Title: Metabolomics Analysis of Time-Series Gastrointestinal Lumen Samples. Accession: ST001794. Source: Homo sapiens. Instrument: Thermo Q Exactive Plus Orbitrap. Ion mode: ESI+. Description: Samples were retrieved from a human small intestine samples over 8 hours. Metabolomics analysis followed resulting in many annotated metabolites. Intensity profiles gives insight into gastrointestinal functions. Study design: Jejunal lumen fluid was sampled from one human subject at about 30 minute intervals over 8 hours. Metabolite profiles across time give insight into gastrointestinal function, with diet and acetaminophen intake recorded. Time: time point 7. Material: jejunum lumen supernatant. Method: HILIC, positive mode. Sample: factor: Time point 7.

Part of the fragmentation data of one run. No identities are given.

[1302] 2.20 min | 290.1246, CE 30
> 40 % at m/z 290.2692.
≤ 10 % at m/z 333.6697	771.9585.

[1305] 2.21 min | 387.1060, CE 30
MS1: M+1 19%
> 40 % at m/z 387.1057.
≤ 10 % at m/z 64.4882	65.8756	79.3215	174.1995	250.6029	251.0453.

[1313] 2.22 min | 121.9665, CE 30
> 40 % at m/z 79.0542	81.0700	107.0731.

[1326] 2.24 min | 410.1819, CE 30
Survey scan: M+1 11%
> 40 % at m/z 87.7424	96.8437	137.4232	144.5137	196.9381	199.9363.

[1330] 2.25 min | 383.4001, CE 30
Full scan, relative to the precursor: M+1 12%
> 40 % at m/z 56.4061	60.6115	75.8805	78.5600	94.1061	108.2118.

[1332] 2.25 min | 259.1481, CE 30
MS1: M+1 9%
> 40 % at m/z 55.8623	72.0812	82.4068	110.8013.

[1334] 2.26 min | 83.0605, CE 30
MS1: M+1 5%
> 40 % at m/z 83.0605.
≤ 10 % at m/z 56.0498.

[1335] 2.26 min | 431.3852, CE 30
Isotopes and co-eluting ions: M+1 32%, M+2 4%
> 40 % at m/z 67.0541	78.8953	81.0699	83.0857	95.0855	97.1011	107.0851	161.9336	175.1486	199.9448.

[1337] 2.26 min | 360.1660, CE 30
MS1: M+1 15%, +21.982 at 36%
> 40 % at m/z 75.9599	167.8250	264.9161	304.0883.

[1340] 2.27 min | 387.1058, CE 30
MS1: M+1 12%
> 40 % at m/z 387.1052.
≤ 10 % at m/z 73.9786	174.1412	175.0731	238.9677	243.9846.

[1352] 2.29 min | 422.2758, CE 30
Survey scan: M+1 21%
> 40 % at m/z 52.1773	53.3473	61.8251	177.6509	179.1423	197.1540.

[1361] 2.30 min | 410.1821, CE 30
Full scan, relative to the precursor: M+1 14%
> 40 % at m/z 57.6014	60.0993	91.3539	95.0674	102.8469	141.5126	201.3502.

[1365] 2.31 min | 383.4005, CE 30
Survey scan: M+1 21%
> 40 % at m/z 151.1395	229.7975	276.8434.

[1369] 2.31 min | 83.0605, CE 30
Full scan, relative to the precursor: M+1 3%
> 40 % at m/z 83.0606.
≤ 10 % at m/z 56.0499.

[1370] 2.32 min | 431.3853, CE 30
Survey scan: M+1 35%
> 40 % at m/z 67.0543	81.0697	83.0857	95.0854	97.1013	108.0981	131.0853	228.1958	304.1669	324.9134	346.2291.
10–40 % at m/z 85.1212	136.8865	234.0126.

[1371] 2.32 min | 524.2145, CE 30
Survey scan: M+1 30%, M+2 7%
> 40 % at m/z 146.1672	154.9027	205.2194	340.9294.

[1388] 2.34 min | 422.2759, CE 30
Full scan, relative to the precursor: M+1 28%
> 40 % at m/z 179.1436	197.1553	215.1641.
10–40 % at m/z 80.0133	89.0605	128.8538	199.9646	211.2245	272.0206.

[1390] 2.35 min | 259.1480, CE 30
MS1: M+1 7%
> 40 % at m/z 66.0198	72.6057	92.2393	158.5651	225.7440	243.9071.

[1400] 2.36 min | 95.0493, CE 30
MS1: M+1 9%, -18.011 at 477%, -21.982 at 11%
> 40 % at m/z 95.0494.
10–40 % at m/z 67.0543	84.0816.

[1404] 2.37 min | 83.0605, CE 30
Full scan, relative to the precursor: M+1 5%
> 40 % at m/z 83.0605.
≤ 10 % at m/z 56.0499.

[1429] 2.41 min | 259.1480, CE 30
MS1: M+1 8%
> 40 % at m/z 79.8828	82.1105	83.9131	125.8386	175.8610	199.9552.

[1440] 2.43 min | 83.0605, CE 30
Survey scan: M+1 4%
> 40 % at m/z 83.0605.
≤ 10 % at m/z 56.0498.

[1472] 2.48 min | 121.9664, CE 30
> 40 % at m/z 79.0544	81.0701	107.0730.

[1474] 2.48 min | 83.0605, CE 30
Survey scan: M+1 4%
> 40 % at m/z 83.0606.
≤ 10 % at m/z 56.0499.

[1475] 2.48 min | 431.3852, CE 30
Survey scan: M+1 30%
> 40 % at m/z 60.9688	67.0546	81.0700	95.0859	109.8830	163.1487	173.1335	228.1973	310.8027	312.2988	351.1228.

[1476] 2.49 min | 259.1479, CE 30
> 40 % at m/z 71.5639	71.5986	73.6771	77.1781	80.6325	85.8860	146.9213.

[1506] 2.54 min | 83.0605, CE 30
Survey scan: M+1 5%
> 40 % at m/z 83.0605.
≤ 10 % at m/z 56.0499.

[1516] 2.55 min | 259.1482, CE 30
> 40 % at m/z 53.1325	57.8713	58.7055	64.2095	111.6441	122.8007	125.0986	147.6621	168.3125	203.9617.

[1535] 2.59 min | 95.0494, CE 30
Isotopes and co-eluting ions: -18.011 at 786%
> 40 % at m/z 67.0545	95.0494.

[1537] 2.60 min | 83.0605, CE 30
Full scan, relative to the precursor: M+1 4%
> 40 % at m/z 83.0605.
≤ 10 % at m/z 56.0498.

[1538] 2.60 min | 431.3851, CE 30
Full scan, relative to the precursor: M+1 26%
> 40 % at m/z 79.0552	81.0701	81.8933	95.0855	95.9113	107.0855	109.1017	142.1746.

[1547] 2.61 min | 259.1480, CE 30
> 40 % at m/z 51.2925	124.1639.

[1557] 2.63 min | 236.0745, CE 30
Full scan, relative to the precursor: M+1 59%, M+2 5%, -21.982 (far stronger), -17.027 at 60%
> 40 % at m/z 141.0009	219.0480.
≤ 10 % at m/z 71.9564	78.1043	93.9139	106.1257	108.0534.

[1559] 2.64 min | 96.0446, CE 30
> 40 % at m/z 96.0446.
10–40 % at m/z 79.0419.

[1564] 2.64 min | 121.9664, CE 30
> 40 % at m/z 79.0545	81.0701	107.0733.

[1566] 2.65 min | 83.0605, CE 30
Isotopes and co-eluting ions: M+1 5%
> 40 % at m/z 83.0605.
≤ 10 % at m/z 56.0498.

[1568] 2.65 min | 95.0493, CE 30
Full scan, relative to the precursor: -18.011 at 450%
> 40 % at m/z 95.0492.
10–40 % at m/z 67.0545.

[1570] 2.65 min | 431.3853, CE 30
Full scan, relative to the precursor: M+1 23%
> 40 % at m/z 67.0546	80.9340	95.0859	107.0857	109.1022	160.9369	275.9460.

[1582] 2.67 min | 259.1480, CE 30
> 40 % at m/z 55.9180	69.9214	137.9818.

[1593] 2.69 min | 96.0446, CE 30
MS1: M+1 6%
> 40 % at m/z 96.0446.
10–40 % at m/z 79.0418.

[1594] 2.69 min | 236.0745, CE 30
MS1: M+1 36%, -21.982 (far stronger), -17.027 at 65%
> 40 % at m/z 219.0483.
10–40 % at m/z 141.0007.
≤ 10 % at m/z 72.4874	102.2177	225.7941	229.6390.

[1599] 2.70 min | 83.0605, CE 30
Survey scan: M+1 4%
> 40 % at m/z 83.0605.
≤ 10 % at m/z 56.0498.

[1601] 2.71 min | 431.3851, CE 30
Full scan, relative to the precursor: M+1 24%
> 40 % at m/z 73.9374	81.0699	83.0857	95.0857	107.0860	109.1016	153.8610	175.1479	192.7666	202.0243	228.1970.

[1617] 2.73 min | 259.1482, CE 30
> 40 % at m/z 56.5492	59.5765	59.7524	84.3032	120.1668	125.1740	173.7149	231.7345.

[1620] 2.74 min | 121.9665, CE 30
> 40 % at m/z 79.0543	81.0701	107.0733.

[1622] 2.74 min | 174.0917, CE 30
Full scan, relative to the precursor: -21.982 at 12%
> 40 % at m/z 174.0918.
≤ 10 % at m/z 111.8534.

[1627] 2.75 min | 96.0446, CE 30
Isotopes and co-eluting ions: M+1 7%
> 40 % at m/z 96.0446.
10–40 % at m/z 79.0418.

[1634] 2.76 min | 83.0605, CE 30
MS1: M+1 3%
> 40 % at m/z 83.0605.
≤ 10 % at m/z 56.0498.

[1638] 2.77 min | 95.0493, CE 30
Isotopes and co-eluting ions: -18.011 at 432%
> 40 % at m/z 95.0494.
10–40 % at m/z 67.0546.

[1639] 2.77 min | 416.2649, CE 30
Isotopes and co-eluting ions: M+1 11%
> 40 % at m/z 119.0860	120.0891	133.1015	191.1432	209.1542.
10–40 % at m/z 137.0968.

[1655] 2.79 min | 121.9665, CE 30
> 40 % at m/z 79.0544	81.0702	107.0732.

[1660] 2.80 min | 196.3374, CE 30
> 40 % at m/z 81.0702	84.0446	95.0857.

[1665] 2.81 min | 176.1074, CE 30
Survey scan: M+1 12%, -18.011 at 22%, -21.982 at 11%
> 40 % at m/z 176.1075.
≤ 10 % at m/z 172.7990.

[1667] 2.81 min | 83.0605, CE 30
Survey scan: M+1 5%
> 40 % at m/z 83.0605.
≤ 10 % at m/z 56.0499.

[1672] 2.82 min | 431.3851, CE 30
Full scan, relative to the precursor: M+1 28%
> 40 % at m/z 67.0544	81.0702	83.0857	91.0451	95.0856	228.1978	254.0899	297.2360.

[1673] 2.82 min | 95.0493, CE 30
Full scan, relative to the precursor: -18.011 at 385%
> 40 % at m/z 95.0494.
10–40 % at m/z 67.0544.

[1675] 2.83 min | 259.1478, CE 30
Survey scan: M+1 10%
> 40 % at m/z 69.2743	81.9275	113.3780	136.1280	149.4104	155.0442.

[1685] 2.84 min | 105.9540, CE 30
> 40 % at m/z 64.9275.

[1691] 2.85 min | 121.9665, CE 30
> 40 % at m/z 79.0544	81.0700.

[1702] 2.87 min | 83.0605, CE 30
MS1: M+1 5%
> 40 % at m/z 83.0605.
≤ 10 % at m/z 56.0499.

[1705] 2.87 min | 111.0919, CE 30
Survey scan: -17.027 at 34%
> 40 % at m/z 111.0919.
10–40 % at m/z 70.0653.

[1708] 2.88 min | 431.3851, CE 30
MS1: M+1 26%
> 40 % at m/z 69.9749	81.0703	82.9833	83.0859	95.0854	109.1012	121.1020	133.0812	171.8174	173.1336	204.1569.

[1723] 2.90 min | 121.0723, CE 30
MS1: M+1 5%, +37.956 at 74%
> 40 % at m/z 117.9669.

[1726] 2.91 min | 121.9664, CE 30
> 40 % at m/z 79.0544	81.0701.
10–40 % at m/z 107.0730.

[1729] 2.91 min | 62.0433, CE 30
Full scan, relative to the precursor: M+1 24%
> 40 % at m/z 62.0371	62.0433.

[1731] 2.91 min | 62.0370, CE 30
> 40 % at m/z 62.0371.
≤ 10 % at m/z 58.0068.

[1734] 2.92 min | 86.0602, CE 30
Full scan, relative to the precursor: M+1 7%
> 40 % at m/z 86.0602.
10–40 % at m/z 86.0967.

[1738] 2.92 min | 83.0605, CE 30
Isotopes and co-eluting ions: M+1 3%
> 40 % at m/z 83.0605.
≤ 10 % at m/z 56.0498.

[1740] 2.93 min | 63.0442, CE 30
> 40 % at m/z 63.0442.

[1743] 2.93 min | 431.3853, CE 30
> 40 % at m/z 95.0855	113.3365	142.3605	183.0094	191.3773	199.9466	230.4789.

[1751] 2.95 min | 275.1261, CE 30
> 40 % at m/z 61.0399.
≤ 10 % at m/z 83.9063	141.0009	215.0930.

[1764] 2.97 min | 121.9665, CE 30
> 40 % at m/z 79.0544	81.0702.

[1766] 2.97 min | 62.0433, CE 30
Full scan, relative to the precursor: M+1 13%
> 40 % at m/z 62.0371	62.0433.

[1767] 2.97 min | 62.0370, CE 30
> 40 % at m/z 62.0371	62.0433.
